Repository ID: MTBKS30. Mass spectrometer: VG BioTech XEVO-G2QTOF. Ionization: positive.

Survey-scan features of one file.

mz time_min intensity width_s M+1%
149.934 8.97 1.8e2 2 -
176.091 8.97 1.8e2 3 -
131.533 8.99 2.5e2 2 -
281.246 8.99 1.7e2 2 -
148.058 8.99 1.2e2 2 -
94.046 8.99 1.4e2 2 -
195.993 8.99 1.7e2 4 -
91.506 9.00 2.2e2 1 -
335.196 9.00 1.3e2 1 -
109.522 9.00 1.2e2 2 -
90.510 9.00 1.9e2 3 -
147.930 9.00 1.2e2 2 -
140.996 9.01 2.4e2 10 -
130.051 9.01 2.2e2 1 -
148.063 9.01 1.4e2 4 -
132.532 9.01 1.2e2 3 -
165.980 9.02 1.4e2 4 -
114.018 9.02 1.2e2 3 -
456.686 9.03 3.9e2 2 -
111.521 9.03 4.8e2 10 -
163.038 9.03 3.1e2 11 -
457.180 9.03 1.8e2 4 -
279.236 9.03 1.9e2 7 -
386.346 9.03 1.8e2 3 -
113.019 9.03 1.8e2 2 -
170.173 9.03 1.6e2 1 -
112.519 9.04 3.4e2 4 -
457.188 9.04 2.3e2 2 -
170.168 9.04 1.8e2 2 -
131.532 9.04 1.6e2 4 -
130.047 9.04 1.5e2 2 -
176.090 9.04 1.2e2 1 -
171.147 9.05 1.8e2 2 -
153.125 9.05 1.4e2 1 -
355.095 9.05 1.4e2 2 -
141.987 9.05 1.3e2 3 -
186.980 9.06 3.3e2 2 -
140.992 9.06 1.9e2 1 -
153.128 9.06 1.3e2 8 -
157.999 9.06 1.8e2 1 -
85.076 9.06 1.3e2 7 -
385.341 9.07 4.8e2 5 -
223.986 9.07 2.4e2 5 -
156.988 9.07 2.2e2 3 -
170.173 9.07 1.5e2 1 -
160.099 9.07 1.3e2 1 -
144.985 9.07 1.2e2 3 -
139.983 9.07 2.5e2 4 -
255.234 9.07 1.2e2 4 -
190.958 9.07 2.1e2 6 -
148.059 9.08 2.2e2 6 -
110.018 9.08 1.8e2 2 -
509.181 9.08 1.5e2 4 -
142.124 9.08 1.4e2 2 -
186.983 9.10 3.6e2 3 -
113.016 9.10 3.5e2 6 -
147.929 9.10 2.0e2 3 -
199.168 9.10 1.5e2 4 -
102.033 9.10 1.3e2 3 -
337.273 9.11 2.4e2 3 -
449.103 9.11 1.6e2 5 -
139.990 9.11 4.8e2 5 -
284.334 9.11 3.7e2 5 -
110.022 9.11 2.1e2 1 -
106.085 9.11 1.3e2 7 -
156.992 9.12 2.0e2 5 -
335.194 9.12 1.2e2 2 -
527.188 9.12 1.3e2 3 -
112.518 9.13 3.7e2 6 -
163.039 9.13 3.8e2 2 -
479.301 9.13 2.4e2 5 -
279.229 9.13 2.2e2 5 -
284.330 9.14 3.8e2 7 -
284.908 9.14 2.0e2 6 -
149.930 9.14 1.7e2 6 -
355.106 9.14 1.5e2 2 -
255.228 9.14 1.3e2 3 -
449.120 9.14 1.3e2 2 -
110.020 9.15 1.7e2 3 -
182.961 9.15 1.4e2 3 -
158.006 9.15 1.2e2 4 -
140.993 9.16 1.8e2 3 -
213.181 9.16 1.3e2 2 -
151.036 9.16 1.2e2 3 -
149.933 9.16 2.0e2 1 -
140.997 9.16 1.2e2 3 -
156.986 9.17 1.7e2 2 -
449.114 9.17 1.3e2 2 -
176.091 9.18 2.0e2 3 -
200.200 9.18 3.4e2 3 -
131.533 9.18 1.8e2 9 -
261.220 9.19 2.8e2 3 -
158.001 9.19 1.7e2 2 -
190.960 9.19 1.5e2 1 -
153.959 9.19 1.4e2 2 -
335.262 9.19 1.2e2 2 -
478.283 9.19 1.2e2 2 -
223.988 9.19 2.5e2 7 -
141.983 9.19 2.3e2 3 -
130.050 9.19 1.8e2 6 -
